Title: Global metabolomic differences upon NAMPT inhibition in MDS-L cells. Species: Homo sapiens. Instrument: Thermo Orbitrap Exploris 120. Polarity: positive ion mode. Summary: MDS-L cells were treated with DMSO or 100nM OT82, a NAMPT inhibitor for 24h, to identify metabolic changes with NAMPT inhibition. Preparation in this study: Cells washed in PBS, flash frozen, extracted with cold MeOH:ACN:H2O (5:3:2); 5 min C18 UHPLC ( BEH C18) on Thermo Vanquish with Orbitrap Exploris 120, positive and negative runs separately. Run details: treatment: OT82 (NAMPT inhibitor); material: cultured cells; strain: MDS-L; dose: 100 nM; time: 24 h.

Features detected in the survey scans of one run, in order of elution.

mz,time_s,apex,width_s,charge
154.967,113,7.7e4,8,-
337.126,113,6.4e4,5,-
137.133,114,4.8e5,2,-
112.518,114,2.2e5,4,-
360.751,114,1.8e5,2,-
496.340,114,9.6e4,5,-
81.070,114,7.8e4,2,-
153.993,114,7.3e4,11,-
121.023,114,6.7e4,8,-
441.188,114,5.3e4,5,-
153.055,114,4.8e4,1,-
293.136,114,1.5e5,6,-
307.115,114,7.5e4,5,-
175.034,114,7.2e4,3,-
171.101,114,7.0e4,2,-
141.091,114,6.1e4,12,-
135.970,114,6.1e4,5,-
155.070,114,5.9e4,4,-
262.238,114,3.7e5,1,-
198.149,114,2.5e5,1,-
131.974,114,2.4e5,18,-
253.177,114,2.0e5,1,-
238.141,114,1.9e5,1,-
299.149,114,1.9e5,4,-
216.159,114,1.7e5,1,-
271.115,114,1.5e5,4,-
158.190,114,1.3e5,1,-
97.065,114,1.2e5,3,-
362.218,114,1.1e5,2,-
187.096,114,1.1e5,3,-
177.164,114,1.0e5,1,-
225.112,114,9.5e4,3,-
143.959,114,8.4e4,10,-
113.519,114,6.8e4,10,-
149.988,114,5.5e4,8,-
383.168,114,5.3e4,5,-
172.956,114,2.5e5,18,-
114.017,114,1.9e5,11,-
174.957,114,1.9e5,11,-
337.162,114,1.2e5,8,-
882.315,114,8.1e4,5,-
343.173,114,7.9e4,4,-
357.152,114,7.4e4,2,-
181.122,114,7.2e4,11,-
223.094,114,6.7e4,2,-
272.149,114,5.9e4,2,-
125.096,114,5.9e4,5,-
193.122,114,5.1e4,4,-
283.153,114,4.8e4,4,-
260.222,115,3.0e5,1,-
244.227,115,2.3e5,1,-
267.156,115,2.1e5,2,-
334.186,115,1.8e5,2,-
201.112,115,7.0e4,3,-
90.008,115,1.7e5,2,-
345.227,115,1.6e5,2,-
126.972,115,1.2e5,11,-
277.105,115,1.0e5,4,-
344.215,115,7.8e4,11,-
92.503,115,6.6e4,8,-
167.986,115,6.5e4,10,-
128.107,115,6.0e4,3,-
151.112,115,5.4e4,2,-
160.984,115,5.1e4,7,-
300.181,115,5.0e4,2,-
227.164,115,4.7e4,2,-
91.505,115,3.9e5,15,-
876.519,115,3.4e5,5,-
279.120,115,2.8e5,3,-
274.165,115,1.6e5,2,-
239.089,115,1.3e5,3,-
199.169,115,1.0e5,3,-
882.716,115,9.7e4,6,-
172.977,115,6.9e4,11,-
530.324,115,5.5e4,4,-
176.952,115,5.5e4,7,-
73.065,115,4.8e4,1,-
112.520,116,4.4e5,8,-
229.141,116,2.7e5,3,-
302.196,116,1.6e5,2,-
167.999,116,1.5e5,17,-
882.515,116,1.1e5,3,-
454.293,116,9.6e4,3,-
309.131,116,8.3e4,6,-
879.517,116,7.9e4,5,-
209.117,116,7.4e4,9,-
184.485,116,6.9e4,9,-
165.091,116,5.9e4,7,-
171.101,116,5.7e4,2,-
119.957,116,5.0e4,5,-
379.136,116,4.9e4,2,-
183.138,116,4.1e4,2,-
876.318,116,4.3e5,6,-
97.515,116,3.6e5,16,-
158.986,116,3.3e5,11,-
88.509,116,1.9e5,17,-
331.209,116,1.8e5,2,-
251.125,116,1.5e5,4,-
116.524,116,1.1e5,5,-
879.317,116,1.1e5,2,-
309.227,116,8.8e4,2,-
167.107,116,8.7e4,8,-
239.128,116,7.4e4,5,-
409.184,116,4.7e4,8,-
142.123,116,4.6e4,2,-
123.055,116,4.5e4,4,-
876.118,116,4.3e5,7,1
186.981,116,4.0e5,13,-
875.917,116,3.8e5,7,-
425.178,116,3.8e5,1,1
153.091,116,1.4e5,2,-
107.071,116,1.3e5,2,-
233.605,116,1.2e5,2,-
178.991,116,9.3e4,11,-
155.992,116,7.0e4,11,-
145.122,116,3.3e5,2,-
279.156,116,1.7e5,4,-
207.159,116,8.7e4,4,-
181.988,116,8.7e4,10,-
295.227,116,6.0e4,2,-
183.988,116,5.1e4,3,-
274.201,116,5.0e4,2,-
185.997,116,4.9e4,7,-
101.096,116,4.0e4,4,-
341.195,116,3.3e4,2,-
212.165,117,4.0e5,1,-
230.175,117,2.9e5,1,-
199.094,117,2.2e5,2,-
252.157,117,1.9e5,1,-
544.340,117,1.6e5,3,1
267.120,117,1.6e5,5,-
90.008,117,1.5e5,2,-
140.996,117,1.3e5,12,-
68.993,117,1.1e5,11,-
257.137,117,1.1e5,5,-
291.120,117,8.8e4,7,-
879.116,117,7.3e4,6,-
188.978,117,5.8e4,9,-
879.718,117,5.8e4,3,-
177.127,117,5.6e4,2,-
393.152,117,4.3e4,4,-
236.957,117,4.0e4,2,-
353.157,117,2.4e5,3,1
367.209,117,2.2e5,3,-
119.528,117,1.7e5,8,-
875.717,117,1.7e5,6,-
425.138,117,7.5e4,2,-
351.142,117,6.8e4,7,-
89.060,117,4.9e4,1,-
179.064,117,4.9e4,3,-
215.983,117,3.8e4,1,-
325.126,117,3.8e4,1,-
399.200,117,3.3e4,2,-
522.356,117,2.0e5,5,1
165.991,117,1.5e5,11,-
211.169,117,1.5e5,2,-
303.120,117,1.4e5,3,-
327.217,117,1.3e5,2,-
269.139,117,1.2e5,7,-
349.259,117,7.1e4,2,-
371.241,117,6.8e4,2,-
243.159,117,3.9e4,2,-
111.081,117,9.3e4,3,-
876.919,117,9.3e4,6,-
249.110,117,7.1e4,5,-
223.131,117,4.8e4,2,-
90.055,117,3.7e4,1,-
195.993,118,2.9e5,13,-
233.078,118,2.8e5,2,-
132.035,118,1.5e5,10,-
142.991,118,6.6e4,9,-
348.202,118,5.6e4,2,-
136.062,118,5.4e4,4,-
185.989,118,5.0e4,8,-
205.060,118,2.8e5,1,-
281.139,118,1.6e5,3,-
155.047,118,1.5e5,2,-
296.256,118,1.2e5,1,-
301.285,118,1.0e5,1,-
217.081,118,7.3e4,2,-
318.300,118,6.6e4,1,-
108.023,118,5.8e4,8,-
354.932,118,5.5e4,9,-
150.996,118,4.1e4,4,-
283.263,118,3.7e4,3,-
99.014,118,3.0e5,5,-
141.983,118,2.6e5,12,-
237.043,118,1.8e5,2,-
298.016,118,1.6e5,1,-
184.001,118,1.1e5,11,-
111.117,118,9.8e4,3,-
179.107,118,9.5e4,8,-
187.126,118,9.0e4,10,-
204.021,118,8.9e4,2,-
133.530,118,7.7e4,5,-
238.041,118,7.1e4,1,-
882.917,118,7.1e4,6,-
285.170,118,6.3e4,5,-
437.215,118,6.0e4,9,-
423.199,118,5.5e4,10,-
